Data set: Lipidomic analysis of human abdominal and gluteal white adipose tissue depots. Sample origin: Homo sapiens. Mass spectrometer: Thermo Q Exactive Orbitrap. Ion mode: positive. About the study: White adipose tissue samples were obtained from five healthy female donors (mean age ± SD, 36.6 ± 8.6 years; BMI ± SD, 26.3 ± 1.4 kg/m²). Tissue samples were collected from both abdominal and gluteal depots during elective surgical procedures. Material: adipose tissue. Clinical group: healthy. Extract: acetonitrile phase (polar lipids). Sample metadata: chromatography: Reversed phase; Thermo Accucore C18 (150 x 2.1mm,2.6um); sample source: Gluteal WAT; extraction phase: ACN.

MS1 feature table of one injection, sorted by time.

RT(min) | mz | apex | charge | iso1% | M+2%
6.30 | 751.6212 | 2.2e5 | - | - | -
6.30 | 640.8959 | 1.8e5 | - | - | -
6.30 | 454.4630 | 1.1e5 | - | - | -
6.30 | 301.9010 | 4.9e4 | - | - | -
6.35 | 684.5632 | 3.8e5 | 1 | 41 | -
6.35 | 747.3641 | 8.9e4 | - | - | -
6.35 | 346.8808 | 6.4e4 | - | - | -
6.35 | 558.4029 | 6.1e4 | - | - | -
6.35 | 507.1393 | 5.8e4 | - | - | -
6.35 | 272.2226 | 4.9e4 | - | - | -
6.39 | 457.2726 | 4.4e5 | 1 | 31 | -
6.39 | 731.3894 | 2.6e5 | 1 | 32 | -
6.44 | 822.4836 | 5.0e5 | - | - | -
6.44 | 640.5369 | 3.9e5 | 1 | 35 | -
6.44 | 749.4003 | 2.3e5 | 1 | 40 | -
6.44 | 753.4219 | 7.6e4 | - | - | -
6.44 | 546.4382 | 7.0e4 | - | - | -
6.44 | 476.3089 | 5.8e4 | - | - | -
6.44 | 727.4385 | 5.6e4 | - | - | -
6.48 | 741.4939 | 4.4e5 | - | - | -
6.48 | 716.4024 | 4.0e5 | 1 | 64 | -
6.48 | 744.4450 | 3.7e5 | 1 | 51 | -
6.48 | 711.4469 | 3.4e5 | - | - | -
6.48 | 694.4195 | 1.4e5 | - | - | -
6.48 | 324.3268 | 1.3e5 | - | - | -
6.48 | 732.3759 | 1.2e5 | - | - | -
6.48 | 772.4769 | 9.0e4 | 1 | 64 | -
6.48 | 804.5031 | 8.1e4 | - | - | -
6.48 | 656.5103 | 6.5e4 | - | - | -
6.48 | 283.2272 | 5.7e4 | - | - | -
6.52 | 696.4353 | 5.5e5 | 1 | 40 | -
6.52 | 639.3656 | 5.2e5 | - | - | -
6.52 | 695.4275 | 3.8e5 | - | - | -
6.52 | 583.8803 | 2.6e5 | - | - | -
6.52 | 319.2271 | 2.0e5 | - | - | -
6.52 | 386.4001 | 1.4e5 | - | - | -
6.52 | 733.3794 | 1.1e5 | - | - | -
6.52 | 756.5553 | 8.7e4 | - | - | -
6.52 | 838.7504 | 5.3e4 | - | - | -
6.52 | 429.2611 | 4.9e4 | - | - | -
6.57 | 774.5664 | 4.7e5 | 1 | 55 | -
6.57 | 596.5110 | 3.8e5 | 1 | 32 | -
6.57 | 499.3053 | 8.6e4 | - | - | -
6.57 | 860.5974 | 7.6e4 | - | - | -
6.57 | 293.1745 | 6.2e4 | - | - | -
6.57 | 482.8568 | 5.0e4 | - | - | -
6.61 | 773.5506 | 1.9e5 | - | - | -
6.66 | 796.5495 | 9.1e4 | - | - | -
6.66 | 799.5697 | 7.8e4 | - | - | -
6.66 | 558.4375 | 7.6e4 | - | - | -
6.66 | 292.8642 | 5.8e4 | - | - | -
6.70 | 490.4024 | 3.3e5 | 1 | 23 | -
6.70 | 358.8547 | 1.2e5 | - | - | -
6.70 | 573.8510 | 9.4e4 | - | - | -
6.70 | 818.5923 | 7.9e4 | - | - | -
6.70 | 521.8507 | 7.0e4 | - | - | -
6.70 | 496.3932 | 6.1e4 | - | - | -
6.70 | 558.8586 | 5.0e4 | - | - | -
6.74 | 552.4849 | 3.6e5 | 1 | 33 | -
6.74 | 447.3844 | 1.9e5 | - | - | -
6.74 | 505.8648 | 1.2e5 | - | - | -
6.74 | 572.8479 | 8.3e4 | - | - | -
6.74 | 556.4224 | 7.9e4 | - | - | -
6.74 | 613.5610 | 6.2e4 | - | - | -
6.74 | 301.2937 | 5.4e4 | - | - | -
6.74 | 495.8350 | 4.8e4 | - | - | -
6.79 | 409.3112 | 2.2e5 | - | - | -
6.79 | 290.8671 | 1.5e5 | - | - | -
6.79 | 359.2055 | 8.6e4 | - | - | -
6.79 | 726.6255 | 5.2e4 | - | - | -
6.83 | 478.3904 | 4.3e5 | 1 | 33 | -
6.83 | 471.2884 | 1.5e5 | 1 | 34 | -
6.83 | 640.8357 | 5.7e4 | - | - | -
6.83 | 261.0930 | 5.0e4 | - | - | -
6.83 | 628.4987 | 4.8e4 | - | - | -
6.88 | 508.4586 | 3.4e5 | 1 | 33 | -
6.88 | 798.5662 | 1.7e5 | - | - | -
6.88 | 395.2891 | 6.1e4 | - | - | -
6.88 | 363.3112 | 4.9e4 | - | - | -
6.92 | 800.5817 | 2.5e5 | 1 | 50 | -
6.92 | 427.6000 | 7.4e4 | - | - | -
6.92 | 411.1729 | 6.6e4 | - | - | -
6.92 | 439.8171 | 6.5e4 | - | - | -
6.92 | 325.2379 | 5.5e4 | - | - | -
6.97 | 327.2536 | 5.5e5 | 1 | 21 | -
6.97 | 272.9450 | 9.8e4 | - | - | -
6.97 | 412.8541 | 6.5e4 | - | - | -
6.97 | 342.8694 | 5.5e4 | - | - | -
6.97 | 267.2325 | 5.4e4 | - | - | -
7.01 | 509.3255 | 5.9e5 | 1 | 30 | -
7.01 | 502.4115 | 2.1e5 | 1 | 34 | -
7.01 | 758.5710 | 1.8e5 | 1 | 50 | -
7.01 | 518.4063 | 1.4e5 | - | - | -
7.01 | 517.9038 | 1.3e5 | - | - | -
7.01 | 485.3618 | 1.3e5 | - | - | -
7.01 | 260.1579 | 5.7e4 | - | - | -
7.01 | 263.1650 | 4.6e4 | - | - | -
7.05 | 430.9148 | 5.5e5 | - | - | -
7.05 | 647.5138 | 4.6e5 | 1 | 38 | -
7.05 | 498.9024 | 3.3e5 | - | - | -
7.05 | 464.4322 | 2.8e5 | 1 | 30 | -
7.05 | 326.3425 | 2.6e5 | 1 | 26 | -
7.05 | 368.8834 | 2.3e5 | - | - | -
7.05 | 352.8982 | 2.2e5 | - | - | -
7.05 | 756.5556 | 1.3e5 | - | - | -
7.05 | 317.8861 | 1.2e5 | - | - | -
7.05 | 964.7834 | 1.1e5 | - | - | -
7.05 | 659.2889 | 9.9e4 | - | - | -
7.05 | 802.5952 | 9.8e4 | - | - | -
7.05 | 453.8622 | 9.5e4 | - | - | -
7.05 | 780.5547 | 8.4e4 | - | - | -
7.05 | 651.8678 | 8.2e4 | - | - | -
7.05 | 817.5757 | 7.8e4 | - | - | -
7.05 | 562.8190 | 7.2e4 | - | - | -
7.05 | 824.5818 | 7.0e4 | - | - | -
7.05 | 257.1001 | 6.7e4 | - | - | -
7.05 | 698.5946 | 6.3e4 | - | - | -
7.05 | 966.7979 | 6.3e4 | - | - | -
7.05 | 546.8328 | 6.2e4 | - | - | -
7.05 | 316.2853 | 6.0e4 | - | - | -
7.05 | 427.8475 | 5.9e4 | - | - | -
7.05 | 878.8176 | 5.6e4 | - | - | -
7.05 | 445.1216 | 5.0e4 | - | - | -
7.10 | 362.9270 | 4.7e5 | - | - | -
7.10 | 447.9050 | 2.6e5 | - | - | -
7.10 | 379.9174 | 2.0e5 | - | - | -
7.10 | 436.8716 | 1.7e5 | - | - | -
7.10 | 426.8425 | 1.1e5 | - | - | -
7.10 | 365.2784 | 7.9e4 | - | - | -
7.10 | 490.8708 | 7.9e4 | - | - | -
7.10 | 683.3682 | 7.2e4 | - | - | -
7.10 | 294.2412 | 6.4e4 | - | - | -
7.15 | 300.8960 | 3.1e5 | - | - | -
7.15 | 566.8901 | 2.2e5 | - | - | -
7.15 | 515.8930 | 1.6e5 | - | - | -
7.15 | 971.7536 | 1.4e5 | 1 | 46 | -
7.15 | 612.1653 | 1.1e5 | 1 | 62 | -
7.15 | 410.8571 | 9.2e4 | - | - | -
7.15 | 389.5890 | 8.3e4 | - | - | -
7.15 | 400.4160 | 8.2e4 | - | - | -
7.15 | 641.8392 | 7.2e4 | - | - | -
7.15 | 355.0707 | 6.4e4 | - | - | -
7.15 | 546.4016 | 5.6e4 | - | - | -
7.15 | 417.8038 | 5.1e4 | - | - | -
7.15 | 358.1513 | 4.7e4 | - | - | -
7.15 | 340.9323 | 4.5e4 | - | - | -
7.19 | 420.8858 | 3.0e5 | - | - | -
7.19 | 488.8737 | 2.1e5 | - | - | -
7.19 | 371.1021 | 1.9e5 | - | - | -
7.19 | 504.8605 | 1.2e5 | - | - | -
7.19 | 710.4917 | 1.2e5 | - | - | -
7.19 | 969.7384 | 8.1e4 | - | - | -
7.19 | 786.6013 | 7.3e4 | - | - | -
7.19 | 375.8449 | 6.9e4 | - | - | -
7.19 | 441.8885 | 6.0e4 | - | - | -
7.19 | 272.2226 | 5.3e4 | - | - | -
7.19 | 838.7499 | 4.9e4 | - | - | -
7.23 | 494.8305 | 8.6e4 | - | - | -
7.23 | 354.8952 | 7.8e4 | - | - | -
7.23 | 374.0638 | 7.5e4 | - | - | -
7.23 | 760.5846 | 6.5e4 | - | - | -
7.23 | 461.8302 | 6.5e4 | - | - | -
7.23 | 746.5637 | 4.9e4 | - | - | -
7.28 | 420.4058 | 2.3e5 | 1 | 30 | -
7.28 | 403.3791 | 9.1e4 | - | - | -
7.33 | 363.3111 | 5.4e4 | - | - | -
7.37 | 776.5803 | 1.3e5 | - | - | -
7.37 | 271.1905 | 5.1e4 | - | - | -
7.41 | 556.8613 | 1.5e5 | - | - | -
7.41 | 270.2798 | 1.1e5 | - | - | -
7.41 | 287.2224 | 4.3e4 | - | - | -
7.46 | 426.3224 | 1.3e5 | - | - | -
7.46 | 900.5617 | 1.2e5 | - | - | -
7.46 | 376.3793 | 7.7e4 | - | - | -
7.46 | 478.8449 | 7.4e4 | - | - | -
7.46 | 317.1156 | 6.7e4 | - | - | -
7.46 | 915.6702 | 5.9e4 | - | - | -
7.46 | 496.5102 | 5.6e4 | - | - | -
7.46 | 642.5329 | 5.3e4 | - | - | -
7.46 | 514.3767 | 4.9e4 | - | - | -
7.50 | 640.3943 | 2.1e5 | - | - | -
7.50 | 851.6377 | 1.2e5 | - | - | -
7.50 | 359.3528 | 8.5e4 | - | - | -
7.50 | 356.3894 | 5.0e4 | - | - | -
7.55 | 344.2437 | 4.5e4 | - | - | -
7.59 | 360.8512 | 4.1e4 | - | - | -
7.64 | 448.3921 | 6.2e5 | 1 | 32 | -
7.64 | 431.3530 | 1.9e5 | - | - | -
7.64 | 752.5243 | 1.0e5 | - | - | -
7.64 | 472.4377 | 9.7e4 | - | - | -
7.64 | 444.4060 | 9.2e4 | - | - | -
7.64 | 764.5457 | 8.7e4 | - | - | -
7.64 | 561.3202 | 8.0e4 | - | - | -
7.64 | 257.1373 | 6.2e4 | - | - | -
7.64 | 644.4949 | 5.7e4 | - | - | -
7.64 | 852.7983 | 4.5e4 | - | - | -
7.68 | 778.5398 | 2.6e5 | 1 | 50 | -
7.68 | 449.3596 | 1.9e5 | - | - | -
7.68 | 427.3792 | 1.3e5 | - | - | -
7.68 | 556.3654 | 1.0e5 | - | - | -
